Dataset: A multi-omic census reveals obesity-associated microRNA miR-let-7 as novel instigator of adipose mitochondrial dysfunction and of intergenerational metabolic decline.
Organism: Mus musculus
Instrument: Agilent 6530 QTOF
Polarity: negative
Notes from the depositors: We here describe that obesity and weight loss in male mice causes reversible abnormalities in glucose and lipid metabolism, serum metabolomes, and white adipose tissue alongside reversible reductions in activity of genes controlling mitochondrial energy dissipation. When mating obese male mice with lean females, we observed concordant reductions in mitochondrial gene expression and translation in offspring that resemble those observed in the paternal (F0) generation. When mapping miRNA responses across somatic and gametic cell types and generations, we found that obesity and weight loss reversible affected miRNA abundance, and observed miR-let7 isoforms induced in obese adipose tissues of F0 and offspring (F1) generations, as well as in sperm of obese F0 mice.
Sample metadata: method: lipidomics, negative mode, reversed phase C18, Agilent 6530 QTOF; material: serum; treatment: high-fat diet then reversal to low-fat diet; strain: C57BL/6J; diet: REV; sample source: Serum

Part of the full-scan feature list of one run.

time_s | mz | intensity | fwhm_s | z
302 | 223.019 | 3.7e4 | 24 | -
302 | 828.574 | 3.4e3 | 8 | -
304 | 1454.873 | 7.7e3 | 4 | 1
304 | 980.581 | 7.3e3 | 4 | 1
305 | 156.999 | 5.3e3 | 3 | -
306 | 913.580 | 1.4e4 | 5 | 1
306 | 974.564 | 4.1e3 | 7 | 1
307 | 898.578 | 3.5e4 | 7 | 1
307 | 792.539 | 4.1e3 | 9 | 1
307 | 738.507 | 4.1e3 | 7 | 1
308 | 1574.135 | 1.1e4 | 5 | 1
308 | 846.585 | 9.2e3 | 6 | 1
308 | 810.508 | 4.5e3 | 5 | 1
308 | 901.586 | 3.4e3 | 12 | -
308 | 816.576 | 7.5e5 | 6 | 1
308 | 742.538 | 1.2e4 | 6 | 1
308 | 802.559 | 6.4e3 | 6 | 1
309 | 786.508 | 9.0e3 | 7 | 1
309 | 870.553 | 8.9e3 | 5 | -
309 | 876.596 | 4.9e3 | 6 | 1
310 | 871.578 | 4.5e3 | 6 | -
310 | 337.234 | 3.3e3 | 71 | -
311 | 1598.137 | 5.4e3 | 6 | 1
311 | 864.576 | 3.2e5 | 6 | 1
311 | 894.565 | 6.9e3 | 7 | 1
312 | 1622.137 | 6.5e3 | 7 | 1
312 | 234.975 | 4.7e3 | 14 | -
312 | 1646.136 | 4.2e3 | 5 | 1
312 | 918.548 | 3.6e3 | 7 | 1
312 | 840.576 | 4.9e5 | 7 | 1
312 | 766.537 | 8.8e3 | 7 | 1
312 | 826.560 | 3.5e3 | 7 | 1
312 | 791.549 | 3.3e3 | 9 | -
313 | 922.578 | 2.0e4 | 8 | 1
313 | 946.578 | 1.1e4 | 9 | 1
313 | 804.573 | 4.2e3 | 8 | -
315 | 789.611 | 4.5e3 | 6 | -
316 | 339.325 | 4.4e3 | 13 | 1
318 | 842.589 | 1.5e5 | 16 | -
318 | 365.341 | 8.7e3 | 6 | 1
318 | 796.512 | 5.2e3 | 6 | 1
318 | 655.528 | 3.7e3 | 6 | 1
318 | 59.076 | 3.6e3 | 6 | -
319 | 714.507 | 3.0e4 | 6 | 1
320 | 890.591 | 3.9e4 | 7 | 1
320 | 792.574 | 3.1e4 | 7 | 1
320 | 874.571 | 3.6e3 | 7 | 1
321 | 972.594 | 4.0e3 | 8 | 1
322 | 866.591 | 1.2e5 | 8 | 1
322 | 552.498 | 4.3e3 | 9 | 1
322 | 762.507 | 2.4e5 | 6 | 1
322 | 844.511 | 3.0e4 | 4 | 1
323 | 948.593 | 1.1e4 | 9 | 1
323 | 614.535 | 3.7e3 | 6 | 1
323 | 738.507 | 8.2e4 | 6 | 1
323 | 732.496 | 3.6e3 | 6 | 1
323 | 657.543 | 3.3e3 | 6 | 1
324 | 820.513 | 1.3e4 | 6 | 1
324 | 655.421 | 5.4e3 | 5 | 1
324 | 745.529 | 3.5e3 | 6 | -
325 | 843.594 | 6.9e4 | 13 | 1
325 | 924.593 | 1.6e4 | 13 | 1
325 | 1006.597 | 4.1e3 | 12 | 1
325 | 565.445 | 4.0e3 | 14 | 1
327 | 387.025 | 6.5e3 | 6 | 1
327 | 830.590 | 1.0e4 | 9 | 1
328 | 637.467 | 6.2e3 | 6 | 1
330 | 740.522 | 2.7e4 | 7 | 1
331 | 878.601 | 4.6e3 | 11 | 1
331 | 872.562 | 5.9e3 | 8 | 1
332 | 818.592 | 5.0e5 | 8 | 1
332 | 788.523 | 7.5e4 | 5 | 1
332 | 870.531 | 7.0e3 | 6 | 1
332 | 976.581 | 3.8e3 | 12 | -
332 | 900.593 | 3.2e4 | 11 | -
332 | 744.553 | 8.4e3 | 9 | 1
332 | 848.591 | 7.3e3 | 7 | 1
332 | 854.590 | 5.7e3 | 11 | 1
332 | 804.578 | 3.9e3 | 8 | 1
332 | 794.552 | 3.8e3 | 10 | -
333 | 764.523 | 1.2e5 | 5 | 1
333 | 1578.167 | 7.3e3 | 7 | 1
333 | 824.579 | 3.8e3 | 7 | 1
333 | 846.528 | 1.4e4 | 7 | 1
334 | 901.597 | 1.7e4 | 11 | 1
334 | 870.601 | 4.4e3 | 3 | -
336 | 850.596 | 3.7e3 | 10 | 1
336 | 841.623 | 3.4e3 | 3 | -
337 | 982.597 | 6.4e3 | 14 | 1
337 | 353.341 | 3.7e3 | 20 | 1
337 | 786.608 | 3.4e3 | 7 | 1
338 | 826.594 | 8.4e3 | 8 | 1
338 | 726.587 | 3.3e3 | 6 | 1
339 | 156.997 | 5.4e3 | 43 | -
339 | 387.025 | 1.0e4 | 10 | 1
339 | 463.011 | 5.4e3 | 12 | -
340 | 305.022 | 2.4e4 | 12 | -
341 | 698.513 | 7.5e3 | 7 | 1
343 | 828.517 | 1.7e4 | 6 | 1
343 | 746.512 | 9.8e4 | 7 | 1
